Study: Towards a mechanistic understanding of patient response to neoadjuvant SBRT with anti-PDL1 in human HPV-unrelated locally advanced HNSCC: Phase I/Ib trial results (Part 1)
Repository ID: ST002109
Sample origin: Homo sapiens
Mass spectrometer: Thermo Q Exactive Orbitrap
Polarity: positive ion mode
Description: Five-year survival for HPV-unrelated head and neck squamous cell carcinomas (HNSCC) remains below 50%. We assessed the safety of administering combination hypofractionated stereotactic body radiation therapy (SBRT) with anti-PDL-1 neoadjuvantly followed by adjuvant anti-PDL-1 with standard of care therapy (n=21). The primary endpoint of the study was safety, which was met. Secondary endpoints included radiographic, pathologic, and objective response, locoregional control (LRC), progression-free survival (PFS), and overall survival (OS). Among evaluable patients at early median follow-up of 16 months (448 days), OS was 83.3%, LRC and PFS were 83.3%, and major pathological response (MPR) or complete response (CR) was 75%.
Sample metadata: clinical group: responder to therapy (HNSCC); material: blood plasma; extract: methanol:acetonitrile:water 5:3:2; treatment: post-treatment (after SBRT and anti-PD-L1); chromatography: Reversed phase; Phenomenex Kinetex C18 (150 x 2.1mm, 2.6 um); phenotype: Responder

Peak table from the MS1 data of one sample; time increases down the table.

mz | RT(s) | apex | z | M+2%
224.128 | 96 | 2.5e4 | - | -
137.071 | 96 | 2.5e4 | - | -
128.082 | 96 | 2.4e4 | - | -
279.159 | 96 | 2.7e5 | - | -
173.078 | 96 | 9.3e4 | - | -
186.981 | 96 | 4.9e4 | - | -
167.977 | 96 | 3.1e4 | - | -
162.112 | 96 | 2.7e4 | - | -
213.983 | 96 | 2.5e4 | - | -
157.049 | 96 | 2.5e4 | - | -
539.145 | 96 | 2.4e4 | - | -
115.087 | 96 | 2.2e4 | - | -
176.972 | 97 | 1.4e5 | - | -
162.998 | 97 | 4.3e4 | - | -
75.045 | 97 | 3.4e4 | - | -
672.830 | 97 | 2.8e4 | - | -
179.106 | 97 | 2.7e4 | - | -
125.023 | 97 | 2.6e4 | - | -
116.972 | 97 | 2.2e4 | - | -
101.035 | 97 | 3.0e4 | - | -
196.154 | 98 | 3.6e4 | - | -
266.138 | 98 | 2.3e4 | - | -
174.957 | 98 | 2.1e4 | - | -
139.982 | 98 | 1.9e5 | - | -
128.951 | 98 | 1.3e5 | - | -
148.977 | 98 | 8.3e4 | - | -
114.972 | 98 | 6.5e4 | - | -
121.040 | 98 | 5.2e4 | - | -
130.966 | 98 | 4.8e4 | - | -
111.985 | 98 | 4.4e4 | - | -
111.008 | 98 | 3.7e4 | - | -
129.091 | 98 | 3.2e4 | - | -
219.966 | 98 | 3.2e4 | - | -
657.225 | 98 | 3.1e4 | - | -
227.022 | 98 | 3.0e4 | - | -
110.072 | 98 | 2.7e4 | - | -
828.785 | 99 | 3.0e4 | - | -
158.961 | 99 | 3.5e5 | - | -
94.066 | 99 | 3.3e4 | - | -
230.982 | 99 | 2.9e4 | - | -
